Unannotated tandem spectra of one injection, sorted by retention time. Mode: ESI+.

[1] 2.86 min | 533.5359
70.0597 | 0.509
98.0552 | 0.132
110.0666 | 0.045
126.0517 | 0.300
127.0835 | 0.747
128.0879 | 0.107
129.0990 | 0.164
147.0736 | 0.044
155.0792 | 1.000
156.0856 | 0.069
167.1169 | 0.130
186.1242 | 0.117
195.1118 | 0.413
196.1134 | 0.064
209.0974 | 0.068
212.1008 | 0.042
224.1372 | 0.040
226.1155 | 0.062
244.1290 | 0.418
245.1307 | 0.045
252.1355 | 0.180
269.1603 | 0.082
283.1791 | 0.461
284.1733 | 0.053
312.1635 | 0.055
349.1890 | 0.144
360.7030 | 0.127
372.2230 | 0.057
380.2298 | 0.573
381.2329 | 0.093
409.2389 | 0.041
440.2267 | 0.044
457.7595 | 0.068
477.2805 | 0.235
478.2915 | 0.042
526.2935 | 0.226

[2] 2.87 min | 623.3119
70.0592 | 0.225
127.0835 | 0.247
147.0737 | 0.360
155.0799 | 0.715
244.1283 | 1.000
296.1303 | 0.180
393.9681 | 0.169
455.9908 | 0.191
457.9958 | 0.172
475.9954 | 0.208
477.9854 | 0.307
540.0046 | 0.917
558.0266 | 0.294

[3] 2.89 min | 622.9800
70.0601 | 0.589
110.0667 | 0.114
127.0822 | 0.668
147.0767 | 0.243
155.0787 | 0.861
157.0968 | 0.183
185.0849 | 0.104
227.0995 | 0.274
244.1281 | 1.000
245.9342 | 0.109
351.9564 | 0.114
393.9760 | 0.185
415.9734 | 0.123
438.2269 | 0.118
438.7424 | 0.167
455.9812 | 0.100
477.9908 | 0.281
540.0029 | 0.691
558.0080 | 0.248

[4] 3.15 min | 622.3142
70.0596 | 0.529
115.0795 | 0.279
203.1008 | 0.480
231.0964 | 0.287
393.9753 | 0.393
415.9762 | 0.279
475.9915 | 0.336
477.9933 | 0.832
540.0043 | 1.000
541.0121 | 0.344
558.0130 | 0.467

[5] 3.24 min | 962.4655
70.0595 | 0.129
84.0391 | 0.065
86.0919 | 0.084
101.0649 | 0.156
181.0610 | 0.050
186.0813 | 0.050
201.1190 | 0.066
203.1017 | 1.000
204.1032 | 0.067
216.0958 | 0.050
229.1198 | 0.092
308.1388 | 0.065
313.1494 | 0.083
326.1448 | 0.072
331.1653 | 0.065
344.1562 | 0.175
401.1746 | 0.060
440.1776 | 0.055
458.2031 | 0.077
519.7739 | 0.054
547.2701 | 0.054
568.2740 | 0.067
575.2795 | 0.056
643.2969 | 0.128
644.3126 | 0.052
697.8549 | 0.070
735.3870 | 0.074
753.3644 | 0.109
771.3574 | 0.134
796.8993 | 0.055
797.3918 | 0.091
805.3936 | 0.056
828.3809 | 0.182
829.3918 | 0.082
861.4277 | 0.091
962.4651 | 0.111

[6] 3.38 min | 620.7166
70.0593 | 1.000
84.0392 | 0.247
86.0934 | 0.861
101.0686 | 0.332
115.0817 | 0.371
127.0839 | 0.529
129.0988 | 0.301
141.1002 | 0.251
181.0625 | 0.228
186.1243 | 0.255
198.1221 | 0.255
199.0665 | 0.575
217.0741 | 0.232
226.1175 | 0.579
345.1413 | 0.290
360.1046 | 0.274
423.7360 | 0.224
455.9901 | 0.436
475.9981 | 0.390
477.9861 | 0.552
540.0080 | 0.927
558.0228 | 0.332

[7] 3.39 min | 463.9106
70.0590 | 0.479
72.0758 | 0.065
84.0407 | 0.097
86.0924 | 0.175
87.0478 | 0.069
102.0522 | 0.136
110.0665 | 1.000
112.0814 | 0.154
120.0770 | 0.091
129.0987 | 0.101
136.0720 | 0.097
139.0480 | 0.076
157.0608 | 0.085
182.0817 | 0.089
183.1481 | 0.081
199.1015 | 0.063
203.0992 | 0.063
215.1361 | 0.336
216.0970 | 0.128
221.1014 | 0.095
226.1568 | 0.063
227.0981 | 0.142
231.1008 | 0.069
235.1204 | 0.085
249.0974 | 0.089
253.1643 | 0.178
267.1092 | 0.132
270.1918 | 0.112
295.1288 | 0.073
345.1651 | 0.063
356.1397 | 0.090
378.1411 | 0.092
424.1448 | 0.111
426.2451 | 0.071
433.2392 | 0.074
454.2384 | 0.279

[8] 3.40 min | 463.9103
70.0601 | 0.388
72.0751 | 0.105
84.0400 | 0.116
86.0926 | 0.233
87.0503 | 0.088
102.0511 | 0.107
110.0676 | 1.000
112.0823 | 0.182
113.0666 | 0.059
115.0820 | 0.075
136.0720 | 0.070
156.0748 | 0.074
157.1043 | 0.058
162.1009 | 0.082
181.0548 | 0.060
199.1052 | 0.093
201.1217 | 0.087
209.0524 | 0.058
215.1396 | 0.342
216.0974 | 0.128
221.1027 | 0.109
227.1028 | 0.167
235.1185 | 0.144
253.1632 | 0.251
267.1085 | 0.108
268.1778 | 0.054
270.1954 | 0.055
277.1198 | 0.082
334.1864 | 0.085
335.1819 | 0.054
341.2692 | 0.053
356.1453 | 0.086
378.1449 | 0.110
396.1541 | 0.072
437.2073 | 0.052
454.2429 | 0.185

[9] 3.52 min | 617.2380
72.0766 | 0.153
84.0398 | 0.142
86.0911 | 0.454
101.0672 | 0.146
102.0524 | 0.063
115.0468 | 0.073
120.0763 | 0.463
166.0840 | 0.498
173.0524 | 0.060
185.0557 | 0.071
185.1634 | 1.000
186.1660 | 0.123
199.0709 | 0.118
202.0779 | 0.100
203.0649 | 0.104
213.1590 | 0.190
230.0775 | 0.058
231.1122 | 0.090
242.0761 | 0.104
276.1316 | 0.134
277.1192 | 0.255
278.1205 | 0.084
286.1041 | 0.144
299.0965 | 0.129
314.1009 | 0.104
317.1170 | 0.083
343.1262 | 0.124
382.1366 | 0.095
400.1477 | 0.083
414.1334 | 0.065
428.1453 | 0.087
432.1363 | 0.073
445.1748 | 0.075
584.2045 | 0.071
602.2007 | 0.087
612.1901 | 0.088

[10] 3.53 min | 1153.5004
185.1640 | 0.062
203.0700 | 0.054
213.1591 | 0.073
276.1351 | 0.062
294.1471 | 0.122
317.1110 | 0.057
432.1381 | 0.126
529.2654 | 0.072
545.2178 | 0.055
574.2078 | 0.057
625.2416 | 0.047
630.2029 | 0.091
644.2895 | 0.307
645.3154 | 0.057
648.2110 | 0.095
649.2166 | 0.049
682.2706 | 0.060
713.3192 | 0.078
731.3234 | 0.113
732.3301 | 0.046
739.2842 | 0.054
776.2655 | 0.078
824.3356 | 0.049
842.3502 | 0.090
854.3096 | 0.064
860.3624 | 0.152
861.3685 | 0.114
877.3925 | 0.050
941.3540 | 0.220
942.3503 | 0.110
970.4051 | 0.056
988.4225 | 0.252
989.4263 | 0.070
1135.4926 | 0.093
1136.4836 | 0.099
1153.5020 | 1.000

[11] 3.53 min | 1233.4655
204.0846 | 0.072
294.1448 | 0.090
414.1320 | 0.067
432.1413 | 0.085
529.2617 | 0.068
543.1804 | 0.081
556.1942 | 0.058
607.2372 | 0.057
630.1999 | 0.093
644.2981 | 0.087
654.1746 | 0.069
664.2540 | 0.052
713.3101 | 0.096
721.2676 | 0.091
758.2574 | 0.059
819.2567 | 0.149
837.3007 | 0.061
842.3472 | 0.158
843.3501 | 0.069
844.3641 | 0.048
856.2366 | 0.049
923.3342 | 0.165
924.3223 | 0.055
940.3293 | 0.105
970.4030 | 0.161
971.4044 | 0.074
1021.3091 | 0.219
1022.3152 | 0.065
1068.3851 | 0.146
1069.3867 | 0.054
1117.4783 | 0.052
1118.4753 | 0.054
1135.4883 | 0.547
1136.4926 | 0.221
1137.4922 | 0.143
1233.4640 | 1.000

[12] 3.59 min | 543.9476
70.0602 | 0.309
84.0398 | 0.250
86.0902 | 0.091
101.0661 | 0.076
110.0681 | 0.310
112.0837 | 0.089
115.0838 | 0.134
129.0968 | 0.140
146.0567 | 0.220
159.0890 | 0.181
183.1462 | 0.163
188.0696 | 1.000
189.0703 | 0.188
198.1203 | 0.080
205.0966 | 0.095
212.1054 | 0.085
226.1180 | 0.217
255.1092 | 0.429
272.1349 | 0.138
283.1642 | 0.077
310.8365 | 0.107
353.1979 | 0.133
353.7018 | 0.083
355.1628 | 0.094
358.6853 | 0.095
363.1804 | 0.077
367.1972 | 0.218
408.2443 | 0.111
465.7576 | 0.152
471.2434 | 0.083
472.7613 | 0.087
479.7499 | 0.138
530.2788 | 0.285
530.7771 | 0.195
531.2853 | 0.080
536.7847 | 0.086

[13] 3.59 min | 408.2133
70.0606 | 0.630
84.0392 | 0.360
86.0902 | 0.139
101.0647 | 0.124
110.0679 | 0.676
112.0836 | 0.143
115.0837 | 0.259
118.0606 | 0.119
130.0612 | 0.112
132.0764 | 0.080
144.0779 | 0.135
146.0585 | 0.605
159.0905 | 0.517
170.0595 | 0.157
188.0683 | 1.000
189.0758 | 0.119
198.1246 | 0.103
205.0934 | 0.138
226.1184 | 0.234
227.1180 | 0.092
230.1175 | 0.080
241.1540 | 0.118
255.1049 | 0.414
272.1333 | 0.141
283.1671 | 0.112
295.6842 | 0.101
299.1642 | 0.096
325.1984 | 0.083
336.6772 | 0.102
344.6880 | 0.130
353.2012 | 0.281
353.7010 | 0.174
355.1582 | 0.098
363.1848 | 0.081
367.2000 | 0.324
367.6977 | 0.147

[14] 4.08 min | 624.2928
70.0588 | 0.036
129.0966 | 0.048
136.0720 | 0.042
183.1449 | 0.036
212.1050 | 0.044
413.9805 | 0.034
455.9868 | 0.040
475.9956 | 0.044
477.9924 | 0.064
540.0014 | 0.102
622.0323 | 1.000

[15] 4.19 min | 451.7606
70.0593 | 0.160
72.0742 | 0.030
86.0920 | 0.333
87.0514 | 0.036
110.0651 | 0.040
112.0839 | 0.038
113.0671 | 0.065
115.0803 | 0.026
118.0834 | 0.049
120.0785 | 0.069
128.1056 | 0.103
157.0973 | 0.046
167.0871 | 0.027
167.1150 | 0.027
173.1267 | 1.000
174.1298 | 0.086
185.0987 | 0.177
194.1249 | 0.041
195.1119 | 0.073
201.1194 | 0.093
205.1167 | 0.038
212.1384 | 0.060
237.1327 | 0.167
238.1411 | 0.026
245.1277 | 0.031
254.1619 | 0.480
259.1551 | 0.075
302.1728 | 0.112
332.1758 | 0.030
356.2118 | 0.029
373.2361 | 0.149
374.2267 | 0.043
384.2040 | 0.108
401.2332 | 0.101
402.2289 | 0.052
449.2335 | 0.046

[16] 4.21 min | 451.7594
70.0596 | 0.197
72.0757 | 0.043
86.0918 | 0.314
87.0511 | 0.037
112.0834 | 0.032
113.0665 | 0.067
115.0824 | 0.034
118.0839 | 0.036
120.0775 | 0.073
128.1041 | 0.075
157.0949 | 0.039
173.1264 | 1.000
174.1293 | 0.103
185.1005 | 0.214
194.1274 | 0.036
195.1114 | 0.094
201.1207 | 0.075
205.1158 | 0.058
212.1381 | 0.051
237.1343 | 0.242
238.1366 | 0.061
245.1284 | 0.031
254.1613 | 0.433
255.1625 | 0.066
259.1544 | 0.100
287.1506 | 0.034
302.1710 | 0.120
303.1760 | 0.030
332.1681 | 0.038
356.2101 | 0.042
373.2361 | 0.152
374.2383 | 0.029
384.2042 | 0.090
401.2288 | 0.129
402.2308 | 0.041
449.2375 | 0.041

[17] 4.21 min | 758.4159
70.0599 | 0.085
86.0925 | 0.175
120.0793 | 0.068
129.0990 | 0.056
136.0715 | 0.052
141.0953 | 0.031
155.0804 | 0.040
173.0908 | 0.069
173.1292 | 0.033
187.1054 | 1.000
188.1093 | 0.097
199.1088 | 0.032
201.0861 | 0.060
201.1226 | 0.033
213.1582 | 0.029
230.1454 | 0.041
270.1305 | 0.031
286.1053 | 0.033
288.1214 | 0.032
288.1537 | 0.156
339.1255 | 0.041
356.1839 | 0.029
357.1493 | 0.058
358.1418 | 0.037
371.1928 | 0.050
383.2265 | 0.029
443.2253 | 0.030
470.2243 | 0.031
488.2393 | 0.045
512.3061 | 0.031
589.2823 | 0.029
628.3713 | 0.044
640.3936 | 0.036
741.4467 | 0.040

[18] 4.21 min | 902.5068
86.0927 | 0.039
112.0829 | 0.031
120.0782 | 0.027
201.1225 | 0.024
237.1322 | 0.042
251.1018 | 0.024
302.1704 | 0.038
384.1986 | 0.039
449.2364 | 0.029
454.2789 | 0.104
573.3389 | 0.031
601.3448 | 0.024
685.3687 | 0.038
686.3807 | 0.029
702.3932 | 0.027
803.4337 | 0.053
902.5086 | 1.000

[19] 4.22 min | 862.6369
70.0593 | 0.338
86.0918 | 0.500
95.0551 | 0.159
101.0665 | 0.158
112.0828 | 0.242
115.0810 | 0.154
120.0776 | 0.724
121.0810 | 0.113
130.0629 | 0.276
132.0768 | 0.103
136.0710 | 0.788
141.0990 | 0.319
159.0881 | 1.000
160.0949 | 0.135
169.0929 | 0.125
170.0607 | 0.169
181.0940 | 0.134
191.1187 | 0.086
197.1057 | 0.080
213.0992 | 0.126
229.1553 | 0.177
292.1302 | 0.111
325.1681 | 0.101
825.6202 | 0.082
850.1373 | 0.084
850.6425 | 0.119
853.8892 | 0.091
854.1283 | 0.168
854.3993 | 0.087
854.8867 | 0.127
855.3911 | 0.096
856.6215 | 0.097
857.1267 | 0.090
857.3921 | 0.130
860.8820 | 0.963
862.6412 | 0.086

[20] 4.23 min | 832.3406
70.0601 | 0.111
86.0926 | 0.067
216.1021 | 0.026
226.0827 | 0.021
228.1439 | 0.023
229.1539 | 1.000
230.1586 | 0.117
231.1545 | 0.023
244.0930 | 0.060
245.0789 | 0.024
301.1475 | 0.029
312.1548 | 0.030
327.1301 | 0.033
340.1492 | 0.027
342.0934 | 0.023
359.1235 | 0.028
409.1712 | 0.052
425.1154 | 0.023
426.2003 | 0.030
427.1996 | 0.027
437.1819 | 0.027
442.1594 | 0.028
443.1538 | 0.023
454.1834 | 0.036
455.1975 | 0.039
524.2162 | 0.026
541.2298 | 0.052
583.1911 | 0.020
583.2371 | 0.121
588.2380 | 0.021
639.2185 | 0.026
656.2534 | 0.034
681.2418 | 0.038
698.2605 | 0.058

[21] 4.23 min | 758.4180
70.0596 | 0.087
86.1012 | 0.055
102.0507 | 0.078
129.0986 | 0.060
187.1067 | 1.000
188.1081 | 0.129
201.0839 | 0.111
215.1360 | 0.081
229.1605 | 0.072
288.1591 | 0.138
357.1389 | 0.079
375.1418 | 0.078
470.2187 | 0.061
749.4058 | 0.074

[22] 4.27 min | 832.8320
70.0597 | 0.106
86.0910 | 0.069
229.1217 | 0.059
229.1541 | 1.000
230.1557 | 0.117
245.0764 | 0.103
312.1544 | 0.020
327.1433 | 0.020
340.1553 | 0.050
342.0934 | 0.027
358.1617 | 0.024
360.1063 | 0.078
409.1733 | 0.055
412.1851 | 0.023
425.1295 | 0.036
442.1576 | 0.044
455.1790 | 0.111
470.1479 | 0.020
473.1933 | 0.020
513.2304 | 0.023
524.2012 | 0.023
541.2255 | 0.074
584.2184 | 0.038
639.2006 | 0.025
640.2913 | 0.021
656.2728 | 0.028
699.2410 | 0.054

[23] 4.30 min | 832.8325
70.0594 | 0.072
72.0748 | 0.025
86.0914 | 0.078
198.0855 | 0.035
229.1533 | 1.000
230.1560 | 0.130
245.0762 | 0.097
301.1500 | 0.023
312.1525 | 0.065
327.1298 | 0.032
328.2272 | 0.022
340.1544 | 0.053
342.0881 | 0.027
360.1050 | 0.066
409.1758 | 0.057
412.1876 | 0.047
442.1592 | 0.051
443.1629 | 0.022
455.1760 | 0.147
456.1869 | 0.034
473.1851 | 0.028
524.2043 | 0.026
540.1245 | 0.024
541.2246 | 0.070
584.2194 | 0.049
656.2538 | 0.054
681.2245 | 0.023
699.2482 | 0.030

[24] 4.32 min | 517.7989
72.0758 | 0.077
84.0396 | 0.356
84.0759 | 0.241
86.0916 | 0.187
90.0508 | 0.174
102.0505 | 0.331
103.0529 | 0.073
120.0770 | 1.000
121.0785 | 0.068
129.0994 | 0.410
141.1005 | 0.055
155.0824 | 0.070
155.1148 | 0.057
173.1270 | 0.920
174.1267 | 0.085
177.1007 | 0.121
182.1235 | 0.050
186.1274 | 0.072
195.1110 | 0.061
200.1388 | 0.047
201.0863 | 0.464
201.1221 | 0.357
202.0917 | 0.052
205.1012 | 0.103
219.0988 | 0.064
228.1365 | 0.146
228.1702 | 0.148
242.1482 | 0.102
300.1927 | 0.087
341.2210 | 0.076
361.2254 | 0.065
370.2448 | 0.065
469.3260 | 0.053
481.3161 | 0.109
499.3315 | 0.065
500.3312 | 0.052

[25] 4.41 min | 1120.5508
223.1070 | 0.109
251.1007 | 0.140
287.1301 | 0.042
380.1465 | 0.299
381.1515 | 0.078
398.1646 | 0.242
399.1720 | 0.096
434.2019 | 0.051
493.2200 | 0.074
497.2345 | 0.344
498.2426 | 0.063
582.3342 | 0.041
610.3174 | 0.061
611.2917 | 0.092
622.2955 | 0.045
628.3299 | 1.000
629.3381 | 0.296
741.4071 | 0.108
742.4122 | 0.061
743.4133 | 0.043
890.3919 | 0.171
891.3997 | 0.067
989.4494 | 0.107
990.4516 | 0.065
991.4524 | 0.071
1120.5402 | 0.224

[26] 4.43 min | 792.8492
70.0593 | 0.086
86.0915 | 0.194
181.0612 | 0.034
183.1073 | 0.038
187.1077 | 0.096
215.1029 | 0.051
216.1000 | 0.183
227.0632 | 0.043
229.1203 | 0.052
229.1539 | 1.000
230.1571 | 0.172
241.0859 | 0.042
245.0773 | 0.234
312.1551 | 0.113
340.1521 | 0.124
342.0916 | 0.102
343.0998 | 0.037
345.1472 | 0.055
355.1361 | 0.042
360.1062 | 0.198
361.0998 | 0.035
391.1640 | 0.035
409.1729 | 0.093
427.1815 | 0.041
437.1640 | 0.068
442.1636 | 0.056
443.1354 | 0.067
455.1782 | 0.287
460.1637 | 0.087
559.2426 | 0.081
560.2344 | 0.039
584.2197 | 0.113
585.3126 | 0.037
681.2452 | 0.070
699.2506 | 0.151
700.2568 | 0.041

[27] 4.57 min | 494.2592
70.0596 | 0.174
86.0915 | 0.688
90.0508 | 0.065
110.0673 | 0.945
120.0771 | 0.085
136.0728 | 0.361
152.0791 | 0.112
155.0798 | 0.284
166.0595 | 0.222
167.0904 | 0.125
179.0902 | 0.082
195.0882 | 0.069
197.1021 | 0.333
203.1356 | 0.075
207.1236 | 0.240
208.0714 | 0.213
225.0972 | 1.000
226.0997 | 0.137
235.1192 | 0.304
240.1719 | 0.083
249.1210 | 0.065
257.1371 | 0.064
273.1358 | 0.071
277.1176 | 0.155
285.1336 | 0.068
318.1466 | 0.084
372.1666 | 0.418
373.1700 | 0.073
390.2024 | 0.059
398.1799 | 0.064
410.7091 | 0.092
414.1768 | 0.097
424.7065 | 0.209
425.2100 | 0.089
442.1761 | 0.078
473.2151 | 0.061

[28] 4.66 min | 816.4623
86.0927 | 0.208
130.0628 | 0.096
159.0907 | 0.276
200.1432 | 0.098
202.0823 | 0.102
203.1378 | 0.111
227.1542 | 0.084
255.1504 | 0.123
269.1644 | 0.108
272.1766 | 1.000
273.1817 | 0.120
287.1712 | 0.295
297.1564 | 0.332
298.1609 | 0.082
300.1711 | 0.493
315.1677 | 0.393
369.1887 | 0.090
371.2325 | 0.080
388.1596 | 0.086
400.2536 | 0.154
410.2415 | 0.239
428.2527 | 0.238
429.2549 | 0.084
456.2269 | 0.111
473.2479 | 0.120
483.2375 | 0.207
501.2396 | 0.179
502.2411 | 0.086
551.2966 | 0.112
569.3148 | 0.089
586.3356 | 0.198
596.3178 | 0.162
597.3254 | 0.098
614.3302 | 0.161
727.4179 | 0.126
816.4683 | 0.247

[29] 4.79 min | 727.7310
86.0906 | 0.156
101.0669 | 0.071
110.0694 | 0.046
120.0765 | 0.187
121.0790 | 0.041
129.0994 | 0.047
136.0723 | 0.065
142.1210 | 0.065
143.1147 | 0.069
169.1344 | 0.033
187.1429 | 1.000
188.1462 | 0.092
215.1379 | 0.119
229.1183 | 0.048
230.0774 | 0.246
233.1243 | 0.053
261.1193 | 0.066
262.1226 | 0.055
265.1200 | 0.040
277.1535 | 0.033
293.1006 | 0.034
313.1868 | 0.052
317.1898 | 0.039
331.1253 | 0.038
347.2130 | 0.039
349.1508 | 0.127
350.1578 | 0.037
371.2330 | 0.036
375.2071 | 0.040
377.1446 | 0.122
389.2195 | 0.070
421.1731 | 0.062
436.7691 | 0.038
462.2366 | 0.069
490.2296 | 0.051
642.3754 | 0.047

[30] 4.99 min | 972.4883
86.0930 | 0.112
158.0435 | 0.058
169.0958 | 0.046
197.1281 | 0.087
217.1527 | 0.059
231.0602 | 0.099
256.1692 | 0.062
316.1670 | 0.048
324.2238 | 0.075
355.2343 | 0.059
365.2173 | 0.056
388.1000 | 0.499
389.1022 | 0.081
431.1981 | 0.060
455.1755 | 0.058
473.1873 | 0.218
483.1664 | 0.050
501.1853 | 0.681
502.1855 | 0.149
547.2888 | 0.210
548.2836 | 0.070
549.2977 | 0.049
554.2098 | 0.077
572.2205 | 1.000
573.2219 | 0.251
643.2572 | 0.392
644.2543 | 0.142
645.2695 | 0.064
743.4099 | 0.066
756.3486 | 0.098

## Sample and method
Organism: Homo sapiens
Instrument: maXis
Study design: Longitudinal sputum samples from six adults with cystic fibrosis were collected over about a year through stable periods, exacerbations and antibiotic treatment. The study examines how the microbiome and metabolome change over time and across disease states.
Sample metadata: material: sputum; clinical group: cystic fibrosis; extract: ethyl acetate and methanol; method: Bruker maXis Impact II, C18 reversed-phase LC-MS/MS
Dataset: Longitudinal CF Sputum Samples
Repository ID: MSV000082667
